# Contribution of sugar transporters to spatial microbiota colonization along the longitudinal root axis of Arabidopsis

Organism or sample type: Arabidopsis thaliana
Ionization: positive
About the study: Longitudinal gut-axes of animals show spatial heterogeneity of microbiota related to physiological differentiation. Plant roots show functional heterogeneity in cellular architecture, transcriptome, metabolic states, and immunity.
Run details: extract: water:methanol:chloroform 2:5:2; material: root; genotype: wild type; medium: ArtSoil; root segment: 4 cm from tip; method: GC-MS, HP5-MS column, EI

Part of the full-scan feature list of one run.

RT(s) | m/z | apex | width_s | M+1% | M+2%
931 | 145.067 | 5.8e4 | 2 | 13 | -
931 | 131.050 | 5.6e4 | 2 | - | -
931 | 132.059 | 4.0e4 | 2 | - | -
931 | 331.264 | 3.9e4 | 2 | 24 | 6
931 | 328.277 | 3.6e4 | 2 | 28 | 8
931 | 73.047 | 3.3e5 | 2 | 8 | -
931 | 217.105 | 3.3e4 | 2 | 24 | 11
931 | 361.166 | 5.0e4 | 2 | 34 | 15
952 | 258.118 | 5.3e5 | 2 | 23 | 6
952 | 73.047 | 3.1e5 | 2 | - | -
952 | 159.067 | 2.0e5 | 2 | 13 | 1
952 | 243.094 | 1.7e5 | 2 | 21 | 6
952 | 129.057 | 5.9e4 | 2 | - | -
952 | 227.064 | 5.0e4 | 2 | 21 | -
956 | 361.166 | 3.2e4 | 2 | 30 | 18
959 | 217.106 | 7.1e4 | 5 | - | -
959 | 361.166 | 6.1e4 | 1 | 31 | 16
967 | 305.141 | 5.5e5 | 2 | 28 | 14
967 | 217.106 | 4.6e5 | 2 | 20 | 9
967 | 73.047 | 4.2e5 | 2 | 8 | -
967 | 318.148 | 3.2e5 | 2 | - | -
967 | 147.065 | 3.1e5 | 2 | 14 | -
967 | 191.091 | 2.5e5 | 2 | 17 | 7
967 | 319.151 | 1.3e5 | 2 | - | -
967 | 265.109 | 1.1e5 | 2 | 24 | 13
967 | 432.197 | 8.8e4 | 2 | - | -
967 | 204.098 | 7.8e4 | 2 | - | -
967 | 433.202 | 7.0e4 | 2 | 46 | 17
967 | 320.149 | 5.3e4 | 2 | 27 | 7
967 | 133.047 | 4.4e4 | 2 | 16 | -
967 | 149.053 | 4.2e4 | 2 | - | -
967 | 129.070 | 4.2e4 | 2 | 15 | -
967 | 507.222 | 3.4e4 | 2 | 49 | 28
967 | 103.056 | 3.1e4 | 2 | 10 | 5
967 | 291.124 | 3.0e4 | 2 | 33 | -
967 | 367.158 | 4.0e4 | 2 | 34 | 17
968 | 221.083 | 6.1e4 | 3 | - | -
969 | 355.069 | 1.8e5 | 2 | 35 | 22
969 | 281.050 | 7.8e4 | 2 | 26 | 17
977 | 73.047 | 2.3e5 | 2 | 7 | -
977 | 361.166 | 1.8e5 | 2 | 31 | 14
977 | 217.105 | 6.6e4 | 2 | 22 | 10
977 | 169.067 | 4.8e4 | 2 | 13 | 6
977 | 243.121 | 3.5e4 | 2 | 24 | -
977 | 271.116 | 3.4e4 | 2 | 24 | 11
979 | 319.155 | 6.1e4 | 2 | 28 | 13
1004 | 67.054 | 3.5e4 | 2 | - | -
1004 | 81.070 | 3.3e4 | 2 | - | -
1004 | 337.254 | 3.1e4 | 1 | 26 | -
1007 | 79.047 | 4.4e4 | 4 | - | -
1016 | 117.036 | 3.4e5 | 2 | 9 | 4
1016 | 341.286 | 2.1e5 | 2 | 27 | 7
1016 | 75.026 | 1.8e5 | 2 | 7 | 5
1016 | 73.047 | 1.5e5 | 2 | 8 | -
1016 | 129.036 | 1.3e5 | 2 | 11 | -
1016 | 145.067 | 3.4e4 | 2 | 15 | -
1016 | 356.308 | 3.3e4 | 2 | 25 | 7
1018 | 299.070 | 9.2e4 | 2 | 22 | 13
1018 | 342.148 | 7.7e4 | 2 | - | -
1018 | 211.000 | 5.5e4 | 2 | 16 | 9
1018 | 315.101 | 5.5e4 | 2 | 26 | -
1018 | 227.031 | 5.3e4 | 2 | 16 | 9
1018 | 587.189 | 3.5e4 | 2 | 49 | 29
1018 | 343.151 | 3.2e4 | 2 | - | -
1030 | 429.086 | 1.3e5 | 2 | 42 | 30
1030 | 355.067 | 1.1e5 | 2 | 35 | 21
1030 | 73.047 | 1.0e5 | 2 | 9 | -
1030 | 221.083 | 5.6e4 | 2 | 23 | 13
1030 | 281.049 | 5.4e4 | 2 | 28 | 19
1030 | 341.016 | 3.3e4 | 2 | 34 | 22
1050 | 73.047 | 5.8e4 | 3 | - | -
1068 | 73.046 | 1.1e5 | 2 | 9 | -
1068 | 387.139 | 9.0e4 | 2 | 32 | 20
1068 | 299.069 | 6.9e4 | 2 | 23 | 13
1087 | 73.047 | 1.5e5 | 2 | 8 | -
1087 | 429.085 | 9.8e4 | 2 | 41 | 29
1087 | 281.049 | 9.4e4 | 2 | 29 | 17
1087 | 355.067 | 8.1e4 | 2 | 35 | 23
1087 | 221.083 | 6.6e4 | 2 | 24 | 13
1087 | 503.103 | 5.4e4 | 2 | 49 | 38
1087 | 341.015 | 3.5e4 | 2 | 33 | 23
1087 | 207.032 | 3.1e4 | 2 | - | -
1087 | 217.104 | 3.6e4 | 2 | 20 | 11
1087 | 331.154 | 3.1e4 | 2 | 34 | 17
1087 | 191.090 | 3.1e4 | 2 | 18 | 10
1106 | 299.068 | 3.1e4 | 2 | - | -
1106 | 318.146 | 4.4e4 | 2 | 33 | 14
1106 | 315.099 | 4.0e4 | 2 | 26 | 15
1133 | 204.097 | 3.5e4 | 2 | 23 | 10
1135 | 383.366 | 3.7e4 | 1 | 31 | 9
1139 | 217.103 | 7.0e4 | 2 | 23 | 10
1139 | 361.163 | 4.6e4 | 2 | 30 | 15
1140 | 73.046 | 1.3e5 | 3 | 8 | -
1141 | 355.064 | 1.4e5 | 2 | 35 | 22
1141 | 281.047 | 9.4e4 | 2 | 28 | 17
1141 | 221.081 | 7.8e4 | 2 | 22 | 13
1141 | 429.082 | 7.8e4 | 2 | 41 | 28
1141 | 503.099 | 4.1e4 | 2 | 49 | 37
1141 | 207.030 | 3.7e4 | 2 | 24 | 14
1141 | 341.013 | 3.5e4 | 2 | 32 | 23
1190 | 361.173 | 8.3e6 | 1 | - | -
1190 | 362.166 | 5.8e6 | 2 | - | -
1190 | 73.047 | 5.6e6 | 2 | 10 | -
1190 | 217.105 | 4.4e6 | 2 | 25 | 11
1190 | 437.197 | 4.3e6 | 2 | 44 | 24
1190 | 363.163 | 3.4e6 | 2 | 25 | 8
1190 | 169.066 | 2.8e6 | 2 | 15 | 6
1190 | 271.115 | 2.3e6 | 2 | 25 | 12
1190 | 147.064 | 2.3e6 | 2 | 16 | -
1190 | 243.120 | 1.6e6 | 2 | 23 | -
1190 | 451.211 | 1.1e6 | 2 | 44 | 23
1190 | 319.153 | 1.0e6 | 2 | 32 | 15
1190 | 129.070 | 8.6e5 | 2 | - | -
1190 | 191.089 | 8.2e5 | 2 | 18 | 8
1190 | 103.056 | 6.1e5 | 2 | 10 | 4
1190 | 331.152 | 6.1e5 | 2 | 33 | 20
1190 | 129.035 | 5.7e5 | 2 | - | -
1190 | 257.098 | 4.7e5 | 2 | 23 | -
1190 | 230.111 | 4.7e5 | 2 | - | -
1190 | 149.050 | 4.2e5 | 2 | - | -
1190 | 189.073 | 3.9e5 | 2 | 20 | -
1190 | 75.034 | 3.8e5 | 2 | - | -
1190 | 204.096 | 3.7e5 | 2 | - | -
1190 | 450.203 | 3.4e5 | 1 | - | -
1190 | 245.107 | 3.1e5 | 1 | - | -
1190 | 157.066 | 3.1e5 | 2 | 12 | 11
1190 | 347.146 | 3.0e5 | 1 | 31 | 16
1190 | 229.104 | 3.0e5 | 1 | - | -
1190 | 117.035 | 2.7e5 | 2 | 9 | 7
1190 | 205.102 | 2.6e5 | 1 | - | -
1190 | 133.012 | 2.4e5 | 2 | 14 | 9
1190 | 362.405 | 2.3e5 | 1 | - | -
1190 | 143.051 | 2.3e5 | 2 | 11 | -
1190 | 345.132 | 2.0e5 | 1 | 34 | -
1190 | 215.088 | 2.0e5 | 2 | 24 | -
1190 | 155.073 | 2.0e5 | 2 | - | -
1190 | 305.137 | 1.9e5 | 2 | - | -
1190 | 133.044 | 1.9e5 | 2 | 14 | -
1190 | 231.105 | 1.9e5 | 2 | - | -
1190 | 291.121 | 1.5e5 | 2 | - | -
1190 | 438.373 | 1.4e5 | 1 | - | -
1190 | 435.180 | 1.3e5 | 1 | - | -
1190 | 259.109 | 1.3e5 | 2 | 22 | 9
1190 | 81.032 | 1.3e5 | 2 | 8 | -
1190 | 364.325 | 1.3e5 | 2 | - | -
1190 | 227.123 | 1.3e5 | 2 | - | -
1190 | 203.086 | 1.2e5 | 2 | - | -
1190 | 69.032 | 1.2e5 | 2 | - | -
1190 | 131.041 | 1.2e5 | 2 | - | -
1190 | 183.048 | 1.1e5 | 2 | 13 | 25
1190 | 306.141 | 9.8e4 | 2 | - | -
1190 | 293.134 | 9.7e4 | 1 | 27 | -
1190 | 241.103 | 9.7e4 | 1 | - | -
1190 | 109.027 | 8.8e4 | 2 | 8 | 37
1190 | 317.138 | 8.0e4 | 2 | - | -
1190 | 199.075 | 7.7e4 | 2 | 17 | -
1190 | 439.372 | 7.7e4 | 1 | 25 | -
1190 | 89.040 | 7.7e4 | 2 | 10 | -
1190 | 220.102 | 7.4e4 | 2 | - | -
1190 | 247.110 | 7.3e4 | 2 | 20 | 9
1190 | 255.085 | 7.3e4 | 2 | - | -
1190 | 246.107 | 7.2e4 | 1 | - | -
1190 | 153.070 | 7.0e4 | 2 | - | -
1190 | 436.183 | 7.0e4 | 1 | - | -
1190 | 303.155 | 6.9e4 | 1 | - | -
1190 | 232.104 | 6.6e4 | 2 | - | -
1190 | 113.040 | 6.2e4 | 2 | - | -
1190 | 206.100 | 6.1e4 | 2 | - | -
1190 | 139.055 | 6.0e4 | 2 | - | -
1190 | 101.039 | 5.8e4 | 2 | - | -
1190 | 233.099 | 5.8e4 | 2 | - | -
1190 | 150.049 | 5.6e4 | 2 | - | -
1190 | 181.065 | 5.3e4 | 2 | - | -
1190 | 464.216 | 5.3e4 | 1 | 46 | 28
1190 | 292.124 | 5.2e4 | 2 | - | -
1190 | 307.141 | 5.0e4 | 2 | 29 | 9
1190 | 463.210 | 4.9e4 | 2 | - | -
1190 | 151.034 | 4.8e4 | 2 | 13 | -
1190 | 163.084 | 4.7e4 | 2 | 17 | -
1190 | 141.068 | 4.7e4 | 2 | - | -
1190 | 127.055 | 4.4e4 | 2 | - | -
1190 | 374.168 | 4.4e4 | 1 | - | -
1190 | 173.059 | 4.2e4 | 2 | 17 | -
1190 | 142.075 | 4.2e4 | 2 | - | -
1190 | 177.069 | 4.1e4 | 2 | 17 | 13
1190 | 373.161 | 4.1e4 | 1 | - | -
1190 | 318.141 | 4.0e4 | 2 | - | -
1190 | 201.099 | 3.8e4 | 2 | - | -
1190 | 175.051 | 3.5e4 | 2 | - | -
1190 | 304.143 | 3.4e4 | 2 | - | -
1190 | 289.119 | 3.3e4 | 2 | - | -
1190 | 156.073 | 3.2e4 | 2 | - | -
1190 | 242.107 | 3.2e4 | 2 | - | -
1190 | 145.062 | 3.1e4 | 2 | 16 | -
1191 | 221.082 | 2.8e5 | 2 | 22 | 13
1191 | 363.405 | 1.7e5 | 1 | - | -
1191 | 130.064 | 1.0e5 | 2 | - | -
1191 | 207.031 | 8.9e4 | 2 | - | -
1191 | 207.095 | 3.2e4 | 1 | - | -
1191 | 355.064 | 1.6e5 | 2 | 35 | 22
1191 | 429.082 | 1.4e5 | 2 | 42 | 29
1191 | 281.047 | 1.1e5 | 2 | 30 | -
1191 | 341.013 | 4.5e4 | 2 | 34 | 23
1191 | 503.098 | 3.6e4 | 2 | 51 | 37
1228 | 361.163 | 4.2e5 | 2 | 31 | 15
1228 | 73.046 | 1.6e5 | 2 | 8 | -
1228 | 191.089 | 1.5e5 | 2 | 17 | 8
1228 | 217.102 | 7.6e4 | 2 | 23 | 9
1228 | 169.065 | 5.2e4 | 2 | 15 | 6
1228 | 271.114 | 4.4e4 | 2 | 23 | 11
1228 | 204.096 | 4.1e4 | 2 | - | -
1228 | 243.119 | 3.6e4 | 2 | 24 | -
1233 | 361.163 | 4.5e4 | 2 | 32 | 16
1233 | 204.097 | 4.4e4 | 2 | 20 | 9
1238 | 281.047 | 6.9e4 | 2 | 26 | 18
1238 | 221.081 | 5.6e4 | 2 | 22 | 13
1238 | 355.064 | 7.5e4 | 2 | 35 | 23
1238 | 429.082 | 7.4e4 | 2 | 41 | 30
1258 | 361.162 | 3.8e4 | 2 | 33 | 16
1264 | 217.100 | 4.3e4 | 2 | 22 | 10
1264 | 361.162 | 4.0e4 | 2 | 32 | 14
1277 | 204.096 | 3.4e4 | 2 | 21 | 9
1282 | 355.064 | 5.2e4 | 2 | 33 | 25
1282 | 429.081 | 4.2e4 | 2 | 43 | 30
1282 | 221.080 | 3.4e4 | 2 | 27 | 14
1290 | 204.096 | 1.6e5 | 2 | 19 | 9
1290 | 73.046 | 1.2e5 | 3 | 9 | -
1290 | 217.100 | 6.0e4 | 2 | - | -
1311 | 73.046 | 1.5e5 | 5 | 8 | -
1311 | 324.151 | 8.7e4 | 1 | 27 | 9
1311 | 361.161 | 6.8e4 | 2 | 31 | 16
1311 | 217.093 | 6.0e4 | 2 | 24 | 12
1313 | 204.097 | 4.1e5 | 2 | 20 | 8
1313 | 217.101 | 7.3e4 | 1 | 24 | 10
1313 | 191.088 | 6.2e4 | 2 | 20 | 8
1323 | 355.063 | 3.6e4 | 2 | 36 | 24
1323 | 429.080 | 3.4e4 | 2 | 41 | 28
1324 | 361.162 | 5.6e5 | 2 | 32 | 15
1324 | 73.046 | 3.2e5 | 2 | 8 | -
1324 | 147.063 | 1.3e5 | 4 | 16 | -
1324 | 217.100 | 1.2e5 | 2 | 23 | 10
1324 | 169.065 | 7.9e4 | 2 | 15 | 6
1324 | 271.113 | 7.0e4 | 2 | 24 | 11
1324 | 243.118 | 5.8e4 | 2 | 23 | -
1324 | 191.087 | 3.6e4 | 2 | 18 | 11
1324 | 129.069 | 3.3e4 | 2 | - | -
1324 | 319.150 | 3.2e4 | 2 | 31 | 14
1358 | 217.085 | 3.1e4 | 4 | - | -
1390 | 382.350 | 8.8e4 | 2 | 30 | 6
1390 | 129.069 | 6.0e4 | 2 | 17 | -
1390 | 343.327 | 5.7e4 | 2 | 26 | 4
1390 | 472.398 | 4.5e4 | 2 | 37 | 11
1390 | 367.327 | 3.2e4 | 2 | 29 | 6
1392 | 258.111 | 3.2e4 | 2 | 25 | 6
1401 | 129.069 | 1.2e5 | 2 | 16 | -
1401 | 145.097 | 6.2e4 | 2 | - | -
1401 | 351.295 | 3.9e4 | 2 | - | -
1401 | 83.084 | 1.9e5 | 2 | 7 | -
1401 | 394.349 | 1.7e5 | 2 | 32 | 5
1401 | 484.397 | 1.6e5 | 2 | 39 | 11
1401 | 73.045 | 1.4e5 | 2 | 9 | -
1401 | 255.204 | 1.2e5 | 2 | 21 | -
1401 | 81.068 | 9.2e4 | 2 | 9 | -
1401 | 69.068 | 6.8e4 | 2 | 7 | -
1401 | 159.113 | 6.7e4 | 2 | - | -
1401 | 133.097 | 6.2e4 | 2 | 18 | -
1401 | 105.067 | 6.2e4 | 2 | 15 | -
1401 | 119.082 | 5.7e4 | 2 | - | -
1401 | 379.326 | 5.7e4 | 2 | 32 | 6
1401 | 147.111 | 5.6e4 | 2 | 16 | -
1401 | 79.049 | 5.4e4 | 2 | - | -
1401 | 91.052 | 5.0e4 | 2 | - | -
1401 | 95.083 | 4.8e4 | 2 | - | -
1401 | 107.083 | 4.6e4 | 2 | - | -
1401 | 93.067 | 4.6e4 | 2 | - | -
1401 | 253.188 | 4.6e4 | 2 | - | -
1401 | 355.325 | 4.3e4 | 2 | 26 | 5
1401 | 213.158 | 4.0e4 | 2 | - | -
1401 | 131.081 | 4.0e4 | 2 | - | -
1401 | 67.053 | 3.6e4 | 2 | 9 | -
1401 | 143.083 | 3.3e4 | 2 | - | -
1401 | 121.098 | 3.2e4 | 2 | - | -
1401 | 161.128 | 3.1e4 | 2 | 16 | -
1425 | 396.364 | 4.2e5 | 2 | 32 | 5
1425 | 357.341 | 2.7e5 | 2 | 26 | 4
1425 | 129.069 | 2.6e5 | 2 | 16 | -
1425 | 486.412 | 2.1e5 | 2 | 41 | 12
1425 | 73.045 | 1.8e5 | 2 | 8 | -
1425 | 381.341 | 1.5e5 | 2 | 29 | 5
1425 | 75.025 | 1.3e5 | 3 | 8 | -
1425 | 95.083 | 1.1e5 | 2 | 8 | -
1425 | 145.097 | 1.1e5 | 2 | - | -
1425 | 121.098 | 9.6e4 | 2 | 17 | -
1425 | 105.067 | 9.5e4 | 2 | - | -
1425 | 119.082 | 9.3e4 | 2 | - | -
1425 | 81.068 | 9.1e4 | 2 | 8 | -
1425 | 255.203 | 9.1e4 | 2 | 22 | -
1425 | 107.083 | 8.5e4 | 2 | - | -
1425 | 356.333 | 7.9e4 | 2 | - | -
1425 | 159.112 | 7.0e4 | 2 | - | -
1425 | 91.052 | 7.0e4 | 2 | - | -
1425 | 147.111 | 6.8e4 | 2 | - | -
1425 | 133.097 | 6.7e4 | 2 | - | -
1425 | 93.067 | 6.6e4 | 2 | - | -
1425 | 79.050 | 6.4e4 | 2 | 10 | -
1425 | 161.128 | 6.4e4 | 2 | - | -
1425 | 131.081 | 6.2e4 | 2 | - | -
1425 | 109.098 | 6.0e4 | 2 | 14 | -
1425 | 160.119 | 5.5e4 | 2 | - | -
1425 | 471.388 | 5.3e4 | 2 | 40 | 12
1425 | 143.083 | 5.3e4 | 2 | - | -
1425 | 135.113 | 5.2e4 | 2 | - | -
1425 | 275.265 | 5.1e4 | 2 | 23 | 4
1425 | 163.143 | 5.1e4 | 2 | 13 | -
1425 | 213.158 | 4.8e4 | 2 | - | -
1425 | 69.068 | 4.7e4 | 2 | 8 | -
1425 | 120.089 | 4.4e4 | 2 | - | -
1425 | 173.128 | 4.1e4 | 2 | - | -
1425 | 67.053 | 4.1e4 | 2 | 9 | -
1425 | 149.128 | 4.0e4 | 2 | 14 | -
1425 | 217.188 | 3.6e4 | 2 | 18 | -
1425 | 71.084 | 3.6e4 | 2 | 6 | -
1425 | 117.067 | 3.4e4 | 2 | - | -
1425 | 203.173 | 3.3e4 | 2 | 18 | -
1425 | 123.113 | 3.1e4 | 2 | 12 | -
1470 | 361.158 | 4.8e4 | 3 | 33 | 15
